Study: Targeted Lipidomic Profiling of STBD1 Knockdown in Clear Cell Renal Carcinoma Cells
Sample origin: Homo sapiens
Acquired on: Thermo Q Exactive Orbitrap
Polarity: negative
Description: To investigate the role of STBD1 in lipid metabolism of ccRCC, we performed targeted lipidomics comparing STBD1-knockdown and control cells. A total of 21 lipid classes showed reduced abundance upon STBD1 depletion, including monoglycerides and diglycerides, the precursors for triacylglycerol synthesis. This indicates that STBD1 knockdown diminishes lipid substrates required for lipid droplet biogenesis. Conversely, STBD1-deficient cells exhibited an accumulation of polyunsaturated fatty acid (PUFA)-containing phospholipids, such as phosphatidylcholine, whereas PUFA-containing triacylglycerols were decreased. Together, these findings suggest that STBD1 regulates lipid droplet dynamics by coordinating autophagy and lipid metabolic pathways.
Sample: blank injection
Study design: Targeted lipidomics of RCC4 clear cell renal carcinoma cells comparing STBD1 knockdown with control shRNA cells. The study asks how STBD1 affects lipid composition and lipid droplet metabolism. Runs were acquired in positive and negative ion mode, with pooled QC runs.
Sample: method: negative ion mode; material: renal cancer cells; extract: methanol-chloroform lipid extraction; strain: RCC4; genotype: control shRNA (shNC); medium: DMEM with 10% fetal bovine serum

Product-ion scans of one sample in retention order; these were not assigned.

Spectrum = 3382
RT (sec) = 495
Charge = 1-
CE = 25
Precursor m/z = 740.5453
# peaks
	152.9951,8
	205.9639,4
	227.2013,15
	241.2165,39
	255.2330,18
	288.2927,100
	288.3225,8
	331.2590,4
	416.0841,4
	495.4837,5
	533.2473,5
	636.6185,4
	690.5070,12
	740.5464,58

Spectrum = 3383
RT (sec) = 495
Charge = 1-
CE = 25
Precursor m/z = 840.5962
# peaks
	102.9555,100
	233.7893,5
	249.1275,4
	344.4078,4
	360.2090,4
	722.6143,15

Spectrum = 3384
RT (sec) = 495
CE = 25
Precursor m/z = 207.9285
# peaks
	103.9186,100
	115.1191,73
	164.1081,86

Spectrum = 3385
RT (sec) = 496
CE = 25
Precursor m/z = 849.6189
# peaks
	112.9845,100
	157.8960,9
	570.1531,10
	581.1064,25
	581.1862,15
	623.1804,10
	768.4878,12

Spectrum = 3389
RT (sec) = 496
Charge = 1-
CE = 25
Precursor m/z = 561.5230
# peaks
	79.9013,12
	94.0070,12
	94.0774,13
	198.0755,14
	266.2468,23
	501.8434,15
	515.5189,100

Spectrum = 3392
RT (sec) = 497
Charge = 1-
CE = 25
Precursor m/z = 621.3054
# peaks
	159.0834,100
	201.8898,46
	207.2427,48
	298.9584,47
	300.7994,47
	446.6921,49

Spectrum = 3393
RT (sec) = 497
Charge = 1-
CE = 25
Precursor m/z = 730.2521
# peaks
	373.3296,21
	393.7752,27
	641.2661,60
	672.2493,100
	685.2546,99
	730.2520,68

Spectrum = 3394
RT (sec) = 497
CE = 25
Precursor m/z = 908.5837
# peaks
	102.9555,100
	109.8569,7
	112.9844,7
	161.1107,7
	170.9441,8
	181.0743,8
	722.6216,24

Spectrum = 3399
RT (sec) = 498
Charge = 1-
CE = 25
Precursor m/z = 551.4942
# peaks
	89.2118,70
	89.2209,56
	95.1681,59
	97.4761,100
	116.1142,57
	355.6560,74
	470.3167,70

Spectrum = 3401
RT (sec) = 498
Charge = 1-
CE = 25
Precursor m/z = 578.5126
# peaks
	81.9925,87
	93.0705,85
	104.9019,79
	117.0072,94
	163.2125,84
	298.9921,82
	323.3976,94
	332.0848,100

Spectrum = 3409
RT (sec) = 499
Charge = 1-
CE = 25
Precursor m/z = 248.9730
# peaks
	112.9843,1
	248.9731,100

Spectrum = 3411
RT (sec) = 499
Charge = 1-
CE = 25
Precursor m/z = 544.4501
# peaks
	97.4754,100
	97.4822,44
	169.1444,34
	181.4834,27
	202.1463,29
	230.3785,28

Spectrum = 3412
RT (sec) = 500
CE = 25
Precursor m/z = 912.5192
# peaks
	112.9844,100
	146.9605,2
	152.9943,3
	174.9553,14
	180.9727,7
	191.1455,2
	225.2642,2
	241.0114,9
	283.2636,5
	297.0373,2
	329.2466,4
	330.2520,5
	419.2558,3
	582.3103,3
	830.1032,2

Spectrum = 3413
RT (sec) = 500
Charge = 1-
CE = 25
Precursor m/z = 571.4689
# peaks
	109.0523,79
	146.8180,92
	447.9321,97
	503.3212,100

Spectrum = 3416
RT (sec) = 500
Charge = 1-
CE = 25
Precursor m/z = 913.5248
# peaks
	86.0175,3
	112.9843,100
	113.9878,4
	146.9606,5
	174.9546,8
	440.2534,4
	569.1379,5

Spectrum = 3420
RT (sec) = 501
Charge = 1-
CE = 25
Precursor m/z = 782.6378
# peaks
	78.9576,5
	168.0423,18
	722.6166,100

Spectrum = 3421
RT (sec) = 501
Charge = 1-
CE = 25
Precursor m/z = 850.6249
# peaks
	112.9843,100
	152.9948,2
	168.0428,3
	255.2331,5
	327.2313,3
	369.0480,2
	485.8563,2
	503.2649,2
	602.6377,2
	722.6143,11
	782.4987,9

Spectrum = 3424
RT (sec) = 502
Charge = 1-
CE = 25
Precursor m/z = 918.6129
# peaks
	78.9571,3
	89.8849,3
	98.8610,3
	99.9030,3
	112.9844,100
	152.9982,3
	180.9724,7
	287.3318,3
	324.0166,3
	402.3957,3
	689.8870,3
	722.6129,10
	782.4985,9
	850.4735,4

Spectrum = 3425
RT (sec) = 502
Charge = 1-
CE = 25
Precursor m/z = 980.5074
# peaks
	77.9866,3
	112.9843,100
	132.9191,3
	174.9556,11
	180.9718,5
	248.9604,8
	362.7121,4
	533.3289,3
	875.8002,4
	915.1096,3

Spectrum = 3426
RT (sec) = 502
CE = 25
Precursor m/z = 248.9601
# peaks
	112.9843,100

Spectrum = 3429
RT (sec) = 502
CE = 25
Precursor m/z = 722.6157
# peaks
	78.9570,14
	168.0422,32
	227.2024,5
	255.2322,20
	256.2360,15
	266.0422,4
	301.2175,8
	302.2203,15
	581.2001,5
	593.5174,4
	722.6167,100

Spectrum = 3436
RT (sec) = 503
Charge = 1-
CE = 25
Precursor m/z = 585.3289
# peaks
	89.8737,5
	98.9703,5
	120.8694,5
	159.0839,100
	295.7105,5
	548.3727,7

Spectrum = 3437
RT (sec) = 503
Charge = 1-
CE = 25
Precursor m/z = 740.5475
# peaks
	241.2175,40
	255.2328,16
	288.2925,100
	483.1530,13
	625.8444,11
	740.5452,58

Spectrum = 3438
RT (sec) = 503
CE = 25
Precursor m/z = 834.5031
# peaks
	78.9570,14
	96.9679,11
	101.9163,10
	102.9554,100
	152.9953,35
	283.2640,77
	341.8214,9
	419.2575,31
	437.2675,16
	747.4950,27

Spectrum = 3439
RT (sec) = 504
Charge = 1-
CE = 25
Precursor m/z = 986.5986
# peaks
	76.1076,8
	85.0741,8
	102.9554,9
	112.9844,100
	137.8374,9
	180.9728,12
	801.4472,10

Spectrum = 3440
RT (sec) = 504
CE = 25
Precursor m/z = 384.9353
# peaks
	90.1279,13
	112.9843,100
	144.1391,13
	190.0231,13

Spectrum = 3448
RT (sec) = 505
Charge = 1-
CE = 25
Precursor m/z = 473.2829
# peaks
	105.1357,5
	144.0386,5
	218.8669,6
	328.9796,5
	411.1425,6
	473.2816,100

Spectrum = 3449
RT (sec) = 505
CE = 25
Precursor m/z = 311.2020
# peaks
	105.0868,6
	117.8603,6
	126.9171,6
	146.9601,9
	149.0960,18
	174.9553,49
	288.1484,6
	311.1996,100

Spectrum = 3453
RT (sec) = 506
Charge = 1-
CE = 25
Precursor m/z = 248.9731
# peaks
	112.9843,1
	248.9731,100

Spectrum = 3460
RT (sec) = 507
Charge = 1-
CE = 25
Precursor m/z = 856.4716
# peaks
	80.0567,7
	197.2511,6
	203.2337,5
	257.2274,14
	281.2487,31
	283.2430,16
	301.2177,100
	327.2330,45
	436.2831,21
	720.4980,79
	788.5247,28

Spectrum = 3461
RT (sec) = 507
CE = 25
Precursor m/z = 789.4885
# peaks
	78.9572,9
	89.0221,9
	91.1052,8
	140.0108,13
	151.8101,8
	182.1816,8
	196.0387,12
	249.1874,12
	258.2319,11
	281.2491,100
	282.2523,69
	283.2427,32
	284.2469,26
	301.2173,100
	302.2220,74
	327.2324,71
	328.2360,71
	342.3217,9
	436.2816,18
	478.2947,11
	479.2931,18
	592.1638,9
	721.5013,93

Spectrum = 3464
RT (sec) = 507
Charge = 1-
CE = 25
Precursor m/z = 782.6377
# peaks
	78.9574,5
	83.0231,2
	168.0422,17
	722.6164,100

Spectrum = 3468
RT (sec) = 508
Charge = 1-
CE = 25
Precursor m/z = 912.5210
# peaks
	80.9700,3
	94.0245,3
	112.9844,100
	180.9727,6
	529.0222,3
	798.4663,3

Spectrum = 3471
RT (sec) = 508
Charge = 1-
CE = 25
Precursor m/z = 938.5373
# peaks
	100.9867,5
	112.9844,100
	726.5533,5
	759.5089,5

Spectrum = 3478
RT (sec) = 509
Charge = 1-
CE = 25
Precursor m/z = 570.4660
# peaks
	78.7349,29
	85.0965,27
	97.4737,57
	97.4807,100
	124.6902,42
	192.8139,32
	212.5800,33
	330.9882,36

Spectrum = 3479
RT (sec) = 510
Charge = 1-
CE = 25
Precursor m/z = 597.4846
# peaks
	118.9992,88
	176.1584,89
	288.8376,100
	336.1255,99

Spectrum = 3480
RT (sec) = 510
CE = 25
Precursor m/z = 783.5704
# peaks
	78.9571,5
	83.0231,4
	84.0070,13
	89.0225,6
	90.9490,3
	101.0222,5
	168.0424,14
	274.2772,5
	340.7981,3
	427.9539,3
	536.5046,10
	689.5622,3
	698.5604,14
	722.6199,7
	723.6194,100

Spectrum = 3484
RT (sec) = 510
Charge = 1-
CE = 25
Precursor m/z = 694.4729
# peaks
	100.9315,45
	115.9192,94
	158.9748,100
	177.0785,16
	320.1012,17
	581.0984,39
	581.1777,24

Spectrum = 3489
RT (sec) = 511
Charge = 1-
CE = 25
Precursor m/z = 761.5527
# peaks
	78.9571,55
	152.9952,100
	238.2138,26
	241.9283,24
	253.9853,23
	254.2221,26
	255.2324,27
	265.1600,23
	283.2637,45
	284.2689,52
	420.2581,38
	451.0562,27
	487.5937,28
	610.4853,30
	647.2442,23
	663.3672,30
	674.4832,98
	701.5583,33

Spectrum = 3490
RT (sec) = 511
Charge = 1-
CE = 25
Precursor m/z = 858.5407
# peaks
	99.9243,2
	100.9323,36
	115.9195,100
	116.9272,3
	152.9949,2
	158.9746,94
	283.2643,2
	858.5281,4
